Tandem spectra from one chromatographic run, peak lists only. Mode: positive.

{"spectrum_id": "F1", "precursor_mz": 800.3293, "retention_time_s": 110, "Mz": [280.096, 281.099, 282.091, 283.104, 345.076, 346.079, 363.086, 410.156, 540.212, 540.713, 541.209, 559.187, 605.189], "intensity": [100, 8, 3, 5, 27, 3, 17, 12, 22, 14, 10, 4, 11]}

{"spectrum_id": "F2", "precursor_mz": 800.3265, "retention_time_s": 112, "Mz": [261.122, 280.096, 281.099, 283.105, 345.075, 346.077, 363.085, 410.155, 410.658, 540.212, 540.713, 541.206, 605.193], "intensity": [4, 100, 6, 5, 24, 3, 14, 8, 4, 25, 20, 12, 10]}

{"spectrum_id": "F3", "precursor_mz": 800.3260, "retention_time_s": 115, "Mz": [261.122, 280.096, 281.098, 283.104, 345.076, 346.077, 363.087, 364.091, 410.154, 410.657, 411.156, 540.212, 540.713, 541.211, 559.184, 605.191], "intensity": [3, 100, 6, 3, 21, 3, 12, 2, 10, 5, 2, 27, 17, 8, 3, 7]}

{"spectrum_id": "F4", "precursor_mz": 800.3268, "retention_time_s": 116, "Mz": [261.123, 280.097, 281.099, 283.105, 345.076, 346.078, 363.085, 410.154, 410.656, 540.213, 540.713, 541.209, 559.188, 605.193], "intensity": [2, 100, 6, 6, 17, 3, 12, 10, 3, 26, 16, 9, 2, 7]}

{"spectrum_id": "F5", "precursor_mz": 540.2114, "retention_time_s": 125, "Mz": [261.123, 280.096, 283.105, 284.107, 299.069, 317.080, 335.091, 345.074, 363.083, 410.153], "intensity": [6, 41, 100, 8, 9, 7, 5, 6, 5, 6]}

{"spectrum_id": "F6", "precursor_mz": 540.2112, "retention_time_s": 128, "Mz": [280.096, 283.105, 284.108, 317.081, 335.091, 345.075, 410.155], "intensity": [23, 100, 12, 6, 7, 7, 5]}

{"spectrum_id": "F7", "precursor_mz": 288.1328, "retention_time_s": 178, "Mz": [81.044, 110.058, 111.066, 123.066, 124.073, 130.064, 187.097, 201.113, 202.121, 217.107, 229.107, 230.116, 232.094, 233.102, 245.102, 247.118, 257.103, 259.083, 261.097, 275.113], "intensity": [4, 9, 3, 55, 3, 20, 5, 8, 5, 5, 19, 41, 4, 24, 41, 11, 32, 5, 100, 62]}

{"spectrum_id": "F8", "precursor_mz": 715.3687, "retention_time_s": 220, "Mz": [84.959, 249.090, 267.102, 285.112, 295.096, 296.099, 313.106, 314.110, 331.117, 332.121, 505.232, 506.235, 523.242, 524.248], "intensity": [4, 5, 6, 6, 71, 8, 100, 11, 73, 6, 57, 15, 22, 5]}

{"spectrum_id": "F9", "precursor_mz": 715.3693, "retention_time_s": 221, "Mz": [84.959, 249.092, 267.101, 285.112, 295.096, 296.099, 313.107, 314.109, 331.117, 332.121, 505.232, 506.235, 523.242, 524.245], "intensity": [4, 4, 5, 5, 77, 11, 100, 12, 58, 8, 65, 14, 23, 6]}

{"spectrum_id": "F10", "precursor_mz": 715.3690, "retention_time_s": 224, "Mz": [84.959, 249.091, 267.102, 285.113, 295.096, 296.098, 303.122, 313.107, 314.109, 331.117, 332.121, 505.232, 506.236, 507.238, 523.244, 524.247], "intensity": [5, 5, 5, 5, 80, 11, 3, 100, 13, 59, 6, 64, 17, 3, 24, 7]}

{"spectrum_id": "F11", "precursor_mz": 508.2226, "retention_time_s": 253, "Mz": [245.129, 264.101, 265.104, 267.109, 268.113, 386.160, 386.663], "intensity": [2, 31, 3, 100, 3, 5, 2]}

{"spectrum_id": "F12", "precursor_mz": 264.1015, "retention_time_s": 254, "Mz": [70.064, 91.054, 120.080, 151.046, 154.073, 160.051, 169.057, 199.063, 219.091, 220.095, 245.127, 247.085, 264.103], "intensity": [8, 5, 7, 4, 5, 4, 7, 4, 14, 5, 7, 4, 100]}

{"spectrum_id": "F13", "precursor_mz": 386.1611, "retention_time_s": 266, "Mz": [160.051, 245.129, 264.101, 283.075, 301.086, 319.095], "intensity": [5, 7, 100, 10, 15, 7]}

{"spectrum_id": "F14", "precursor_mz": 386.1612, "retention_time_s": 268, "Mz": [120.080, 140.067, 245.128, 264.101, 265.103, 283.075, 301.087, 319.095], "intensity": [8, 5, 12, 100, 7, 11, 14, 9]}

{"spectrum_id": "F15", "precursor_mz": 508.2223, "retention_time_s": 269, "Mz": [264.101, 265.105, 267.110, 268.113, 291.145, 386.163], "intensity": [28, 3, 100, 5, 3, 2]}

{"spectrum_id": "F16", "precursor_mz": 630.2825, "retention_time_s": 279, "Mz": [245.127, 264.101, 265.103, 386.161, 386.663, 387.165, 508.221], "intensity": [3, 100, 6, 30, 13, 4, 2]}

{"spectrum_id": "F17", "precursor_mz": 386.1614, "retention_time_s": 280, "Mz": [120.080, 140.067, 160.052, 228.082, 245.128, 264.101, 265.104, 283.074, 301.084, 319.095], "intensity": [7, 3, 4, 4, 7, 100, 5, 13, 10, 4]}

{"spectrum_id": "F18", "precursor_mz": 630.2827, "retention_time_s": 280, "Mz": [245.128, 264.101, 265.103, 266.097, 386.162, 386.664, 387.164, 389.170, 508.223], "intensity": [4, 100, 9, 2, 28, 13, 3, 4, 3]}

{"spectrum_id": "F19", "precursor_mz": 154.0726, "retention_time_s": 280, "Mz": [70.064, 112.027, 125.070, 152.055, 154.073], "intensity": [41, 5, 6, 7, 100]}

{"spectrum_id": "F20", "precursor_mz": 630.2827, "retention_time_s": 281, "Mz": [245.127, 264.102, 265.103, 386.162, 386.664, 387.165, 388.171, 389.170, 508.224], "intensity": [3, 100, 6, 26, 12, 4, 2, 2, 2]}

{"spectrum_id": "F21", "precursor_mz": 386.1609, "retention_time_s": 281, "Mz": [120.079, 154.072, 160.050, 169.058, 228.080, 245.127, 264.102, 265.105, 266.098, 283.074, 301.086, 319.096], "intensity": [11, 3, 3, 3, 3, 7, 100, 8, 3, 11, 14, 8]}

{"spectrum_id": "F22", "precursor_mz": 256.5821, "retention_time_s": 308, "Mz": [110.059, 130.065, 138.054, 139.056, 176.070], "intensity": [16, 13, 100, 9, 4]}

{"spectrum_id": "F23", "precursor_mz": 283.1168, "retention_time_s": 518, "Mz": [91.054, 93.070, 119.049, 120.052], "intensity": [12, 4, 100, 10]}

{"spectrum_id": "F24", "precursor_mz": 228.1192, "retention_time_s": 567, "Mz": [140.039, 201.588, 207.606, 208.108, 208.595, 216.612, 217.113, 217.613, 225.618], "intensity": [3, 4, 34, 9, 5, 100, 28, 5, 9]}

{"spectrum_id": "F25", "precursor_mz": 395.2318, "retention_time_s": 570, "Mz": [208.107, 209.127, 217.114, 218.127, 275.174, 276.178, 292.202, 293.185, 294.190, 302.186, 303.189, 376.259, 377.262, 378.265, 395.232], "intensity": [2, 3, 8, 5, 19, 4, 7, 5, 2, 47, 8, 72, 30, 4, 100]}

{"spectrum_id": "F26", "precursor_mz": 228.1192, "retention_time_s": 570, "Mz": [140.038, 158.048, 164.038, 176.058, 208.107, 209.099, 217.113, 226.118], "intensity": [20, 13, 8, 7, 38, 7, 100, 11]}

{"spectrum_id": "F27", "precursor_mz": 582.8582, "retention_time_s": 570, "Mz": [376.262, 395.232, 395.734, 396.235, 396.736, 397.230, 404.238, 404.740, 405.240, 405.743, 582.858], "intensity": [4, 100, 49, 14, 3, 2, 56, 32, 5, 2, 65]}

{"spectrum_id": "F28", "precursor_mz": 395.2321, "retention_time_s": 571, "Mz": [208.109, 209.128, 217.113, 218.128, 275.175, 276.178, 292.202, 293.185, 302.186, 303.189, 358.250, 376.259, 377.262, 378.265, 395.232], "intensity": [3, 5, 8, 4, 17, 3, 7, 6, 50, 13, 3, 76, 32, 5, 100]}

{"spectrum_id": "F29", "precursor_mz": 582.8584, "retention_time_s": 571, "Mz": [376.260, 395.233, 395.734, 396.235, 396.738, 404.239, 404.740, 405.243, 582.859], "intensity": [5, 100, 46, 14, 2, 64, 30, 9, 68]}

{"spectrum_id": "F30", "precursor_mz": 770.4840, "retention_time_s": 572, "Mz": [376.259, 377.262, 393.286, 394.288, 395.233, 395.734, 396.235, 398.241, 399.244, 404.238, 404.741, 582.858, 583.359, 583.860], "intensity": [18, 5, 9, 3, 14, 7, 2, 100, 17, 7, 4, 10, 7, 3]}

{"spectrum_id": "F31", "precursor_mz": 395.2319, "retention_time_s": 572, "Mz": [208.108, 209.129, 217.113, 218.128, 275.175, 276.179, 292.201, 293.187, 294.189, 302.186, 303.189, 358.250, 376.259, 377.262, 378.265, 395.232], "intensity": [3, 5, 8, 4, 21, 3, 6, 7, 2, 53, 10, 3, 67, 31, 5, 100]}

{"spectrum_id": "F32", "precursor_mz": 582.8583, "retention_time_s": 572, "Mz": [376.258, 395.233, 395.735, 396.236, 396.735, 397.233, 404.239, 404.740, 405.241, 406.236, 582.858], "intensity": [4, 100, 54, 13, 2, 3, 59, 28, 9, 2, 58]}

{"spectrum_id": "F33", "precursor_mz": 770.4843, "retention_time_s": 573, "Mz": [376.259, 377.262, 393.286, 394.287, 395.233, 395.735, 396.236, 398.241, 399.244, 404.238, 404.740, 582.858, 583.360, 583.861], "intensity": [16, 5, 8, 3, 17, 8, 2, 100, 18, 10, 5, 12, 9, 4]}

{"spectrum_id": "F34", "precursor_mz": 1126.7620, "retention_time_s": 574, "Mz": [376.259, 377.262, 378.265, 394.270, 751.511, 752.514, 753.516], "intensity": [100, 22, 2, 3, 22, 10, 2]}

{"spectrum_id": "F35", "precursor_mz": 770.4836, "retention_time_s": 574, "Mz": [376.259, 377.263, 393.285, 394.288, 395.233, 395.735, 396.235, 398.241, 399.244, 404.239, 404.740, 582.859, 583.361, 583.861], "intensity": [17, 5, 9, 3, 19, 9, 3, 100, 16, 11, 6, 12, 10, 4]}

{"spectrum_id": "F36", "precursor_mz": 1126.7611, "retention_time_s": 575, "Mz": [376.259, 377.262, 378.266, 394.270, 751.511, 752.514, 753.517], "intensity": [100, 22, 2, 3, 21, 10, 2]}

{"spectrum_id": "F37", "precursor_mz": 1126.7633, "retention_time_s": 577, "Mz": [376.260, 377.263, 378.264, 394.271, 751.511, 752.515, 753.522], "intensity": [100, 21, 2, 5, 25, 10, 3]}

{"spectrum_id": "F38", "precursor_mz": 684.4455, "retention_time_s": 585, "Mz": [91.054, 107.085, 111.044, 119.085, 120.088, 129.054, 133.064, 135.080, 136.083, 147.064, 224.237, 225.240, 270.242, 271.246, 281.138, 415.211, 416.214, 684.449], "intensity": [2, 5, 2, 100, 10, 4, 2, 28, 3, 3, 25, 5, 20, 3, 8, 52, 15, 3]}

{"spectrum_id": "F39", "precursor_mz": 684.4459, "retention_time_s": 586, "Mz": [107.085, 119.085, 120.088, 129.054, 133.063, 135.080, 136.083, 147.065, 224.237, 225.240, 270.242, 271.246, 281.137, 415.211, 416.214, 684.446], "intensity": [4, 100, 9, 4, 2, 29, 2, 2, 27, 3, 18, 3, 9, 45, 13, 3]}

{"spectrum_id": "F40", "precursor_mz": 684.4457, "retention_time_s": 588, "Mz": [69.033, 107.085, 111.043, 119.085, 120.088, 129.054, 135.080, 136.083, 147.065, 224.237, 225.241, 270.242, 271.245, 281.139, 398.240, 415.211, 416.214, 684.443], "intensity": [2, 5, 2, 100, 11, 3, 30, 2, 3, 29, 5, 18, 4, 8, 3, 43, 10, 3]}

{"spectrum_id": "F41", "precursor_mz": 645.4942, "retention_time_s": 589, "Mz": [376.259, 377.261, 394.269, 437.194, 645.492], "intensity": [100, 26, 5, 11, 10]}

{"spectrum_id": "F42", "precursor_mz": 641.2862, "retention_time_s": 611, "Mz": [119.085, 120.089, 135.080, 144.025, 161.095, 166.038, 175.043, 211.061, 227.083, 233.075, 234.077, 236.088, 242.080, 245.092, 300.112, 301.115, 367.149, 391.105, 434.184, 434.685, 435.187, 435.686, 437.190, 453.158, 641.287], "intensity": [38, 3, 4, 3, 4, 26, 13, 4, 5, 71, 5, 5, 8, 4, 63, 3, 10, 3, 100, 55, 23, 4, 4, 3, 7]}

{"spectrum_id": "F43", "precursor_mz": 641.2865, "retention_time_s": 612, "Mz": [119.085, 120.088, 135.080, 144.024, 161.096, 166.038, 175.043, 211.062, 227.082, 233.075, 234.077, 236.088, 242.081, 245.093, 300.112, 301.114, 367.149, 391.107, 434.185, 434.686, 435.188, 435.688, 437.194, 641.287], "intensity": [55, 4, 4, 3, 5, 39, 16, 4, 8, 100, 6, 10, 11, 5, 75, 7, 10, 4, 86, 47, 14, 3, 4, 5]}

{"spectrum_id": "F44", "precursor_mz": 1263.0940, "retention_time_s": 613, "Mz": [367.149, 367.650, 415.209, 434.184, 434.686, 435.189, 435.689, 436.182, 641.285, 641.787, 642.289, 848.387, 848.891, 849.393, 849.892, 850.391], "intensity": [6, 3, 3, 100, 47, 15, 4, 3, 19, 14, 7, 45, 42, 25, 10, 5]}

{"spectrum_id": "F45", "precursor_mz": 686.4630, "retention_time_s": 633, "Mz": [107.085, 119.085, 120.088, 129.054, 135.080, 136.084, 147.064, 226.252, 272.257, 273.263, 281.138, 415.210, 416.214], "intensity": [5, 100, 12, 4, 27, 4, 3, 24, 15, 3, 8, 43, 12]}

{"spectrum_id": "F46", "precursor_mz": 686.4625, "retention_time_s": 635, "Mz": [107.084, 119.085, 120.088, 129.054, 133.063, 135.079, 136.083, 147.065, 226.252, 227.256, 272.258, 273.261, 281.137, 415.210, 416.214], "intensity": [5, 100, 8, 4, 2, 29, 2, 3, 32, 5, 19, 4, 9, 45, 12]}

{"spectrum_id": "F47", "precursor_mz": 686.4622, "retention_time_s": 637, "Mz": [107.085, 119.085, 120.088, 129.054, 135.080, 136.083, 147.065, 226.252, 227.255, 272.258, 273.261, 281.138, 415.211, 416.215], "intensity": [4, 100, 9, 3, 31, 3, 2, 27, 4, 17, 3, 9, 43, 11]}

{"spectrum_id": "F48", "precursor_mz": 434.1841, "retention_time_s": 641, "Mz": [119.085, 135.079, 144.024, 153.030, 166.038, 229.117, 233.074, 300.112, 367.149], "intensity": [36, 19, 22, 26, 68, 100, 51, 51, 21]}

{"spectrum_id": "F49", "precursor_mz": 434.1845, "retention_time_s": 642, "Mz": [119.085, 135.079, 144.025, 153.030, 166.038, 175.042, 185.012, 229.117, 233.075, 300.111], "intensity": [51, 21, 27, 23, 100, 19, 17, 32, 48, 41]}

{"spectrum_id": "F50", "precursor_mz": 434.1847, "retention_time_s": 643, "Mz": [119.085, 144.025, 153.031, 166.038, 233.076, 300.112, 367.148], "intensity": [37, 20, 29, 100, 76, 75, 21]}

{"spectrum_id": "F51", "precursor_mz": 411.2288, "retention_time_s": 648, "Mz": [119.086, 392.257, 396.226], "intensity": [53, 25, 100]}

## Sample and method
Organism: Burkholderia
Acquired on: impact
This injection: medium: LB; time: 48 h; strain: Burkholderia dolosa AU1058; extract: ethyl acetate
Data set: Burkholderia trimethoprim LB
Tags: Burkholderia, Trimethoprim
